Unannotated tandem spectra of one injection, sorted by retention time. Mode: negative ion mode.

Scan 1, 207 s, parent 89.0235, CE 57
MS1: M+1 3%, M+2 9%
53.7895 [224]
53.8237 [219]
89.0234 [999]

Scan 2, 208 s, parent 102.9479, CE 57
58.7080 [908]
96.5243 [999]

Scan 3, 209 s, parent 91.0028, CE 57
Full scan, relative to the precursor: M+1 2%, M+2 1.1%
77.7383 [999]

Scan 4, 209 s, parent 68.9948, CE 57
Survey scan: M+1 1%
50.8766 [32]
68.9948 [999]

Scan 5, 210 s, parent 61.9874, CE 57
51.9435 [15]
53.3526 [17]
61.9874 [999]

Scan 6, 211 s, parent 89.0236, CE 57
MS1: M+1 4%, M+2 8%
58.9391 [159]
65.1944 [163]
85.8460 [160]
87.1477 [155]
87.2763 [147]
89.0237 [999]

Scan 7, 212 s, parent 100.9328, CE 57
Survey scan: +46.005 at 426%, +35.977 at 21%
51.8137 [999]
63.8866 [861]
69.1341 [904]
87.4433 [927]
89.4604 [938]
89.7698 [984]

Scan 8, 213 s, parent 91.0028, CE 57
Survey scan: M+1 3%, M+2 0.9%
53.0602 [862]
65.4625 [827]
87.5399 [999]

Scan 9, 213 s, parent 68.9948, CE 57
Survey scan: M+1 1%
50.5434 [36]
53.1688 [34]
58.6028 [32]
68.9948 [999]

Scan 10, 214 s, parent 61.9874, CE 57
55.0480 [15]
61.9874 [999]

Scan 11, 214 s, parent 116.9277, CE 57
73.0284 [46]
79.9749 [18]
99.9249 [682]
116.9276 [999]

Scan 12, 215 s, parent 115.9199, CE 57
99.9248 [586]
115.9200 [999]

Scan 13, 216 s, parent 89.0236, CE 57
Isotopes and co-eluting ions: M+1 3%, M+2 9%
51.1629 [249]
81.8997 [251]
89.0233 [999]

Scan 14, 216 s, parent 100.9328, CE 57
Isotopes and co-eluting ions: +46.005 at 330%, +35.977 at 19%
50.0761 [854]
51.3877 [999]
82.3916 [880]
85.1302 [884]

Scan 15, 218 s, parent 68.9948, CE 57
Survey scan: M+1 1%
53.9032 [44]
54.0893 [37]
68.9948 [999]

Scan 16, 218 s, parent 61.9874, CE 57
52.3967 [15]
61.9874 [999]

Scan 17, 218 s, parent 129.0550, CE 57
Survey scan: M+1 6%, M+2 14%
51.3655 [950]
54.3527 [999]
91.7633 [929]

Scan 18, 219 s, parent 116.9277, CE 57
73.0285 [31]
99.9249 [723]
116.9277 [999]

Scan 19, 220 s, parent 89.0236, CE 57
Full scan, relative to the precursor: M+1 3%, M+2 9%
67.6581 [203]
73.4997 [194]
76.6628 [274]
79.6764 [214]
89.0233 [999]

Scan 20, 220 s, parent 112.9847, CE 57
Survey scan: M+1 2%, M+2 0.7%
68.9948 [999]
112.9850 [28]

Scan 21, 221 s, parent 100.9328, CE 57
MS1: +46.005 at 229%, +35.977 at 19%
52.2201 [972]
52.2965 [962]
57.5399 [872]
62.0705 [999]
91.6739 [907]

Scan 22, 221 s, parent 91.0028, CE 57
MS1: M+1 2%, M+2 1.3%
51.9585 [897]
53.1516 [884]
81.0175 [999]

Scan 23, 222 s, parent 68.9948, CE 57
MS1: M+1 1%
63.3950 [40]
68.9949 [999]

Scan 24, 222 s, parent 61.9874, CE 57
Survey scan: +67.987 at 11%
54.9682 [14]
59.1255 [13]
61.9874 [999]

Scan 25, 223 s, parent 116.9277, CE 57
73.0285 [32]
99.9249 [690]
111.0010 [16]
116.9277 [999]

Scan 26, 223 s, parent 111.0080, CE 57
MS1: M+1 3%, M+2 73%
68.5974 [550]
71.0099 [472]
75.4517 [503]
78.0395 [491]
93.5873 [511]
99.7443 [530]
111.0079 [999]

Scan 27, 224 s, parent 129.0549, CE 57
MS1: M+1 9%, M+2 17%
52.3759 [842]
73.3861 [999]
91.6892 [961]

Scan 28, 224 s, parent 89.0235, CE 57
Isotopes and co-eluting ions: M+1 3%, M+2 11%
52.7619 [264]
64.8710 [267]
73.0767 [254]
89.0234 [999]

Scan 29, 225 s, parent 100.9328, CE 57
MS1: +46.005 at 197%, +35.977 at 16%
58.4836 [780]
100.9326 [999]

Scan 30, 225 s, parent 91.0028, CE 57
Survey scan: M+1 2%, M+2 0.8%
52.7816 [999]
53.7391 [910]

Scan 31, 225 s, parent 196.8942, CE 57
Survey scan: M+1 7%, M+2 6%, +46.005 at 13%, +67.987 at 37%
78.9582 [999]
116.9281 [96]
152.9042 [560]
196.8948 [456]

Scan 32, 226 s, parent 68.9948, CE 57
51.1187 [38]
53.1458 [40]
53.7166 [43]
54.7775 [40]
67.2511 [41]
68.9949 [999]

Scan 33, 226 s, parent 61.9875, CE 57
51.1611 [13]
61.9874 [999]

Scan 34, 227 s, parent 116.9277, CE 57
73.0284 [35]
99.9249 [711]
116.9277 [999]

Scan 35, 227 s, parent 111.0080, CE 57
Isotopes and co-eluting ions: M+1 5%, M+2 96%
69.0620 [844]
100.4020 [923]
111.0077 [999]

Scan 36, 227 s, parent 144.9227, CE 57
59.3954 [394]
65.3916 [355]
65.8693 [353]
80.6590 [359]
93.8426 [417]
103.1363 [377]
110.9870 [388]
115.9198 [999]

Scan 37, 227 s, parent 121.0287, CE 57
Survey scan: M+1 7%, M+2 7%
121.0286 [999]

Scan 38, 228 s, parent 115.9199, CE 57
63.6771 [852]
68.1992 [770]
91.3478 [737]
106.6820 [999]
106.9193 [881]

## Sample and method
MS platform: Thermo Q Exactive HF hybrid Orbitrap
Study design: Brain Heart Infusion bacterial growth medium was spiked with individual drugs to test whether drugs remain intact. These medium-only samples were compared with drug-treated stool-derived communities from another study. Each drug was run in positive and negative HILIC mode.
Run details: treatment: Lobelinehydrochloride; dose: 20 µM; medium: Brain Heart Infusion; run type: medium control; material: bacterial growth medium
Dataset: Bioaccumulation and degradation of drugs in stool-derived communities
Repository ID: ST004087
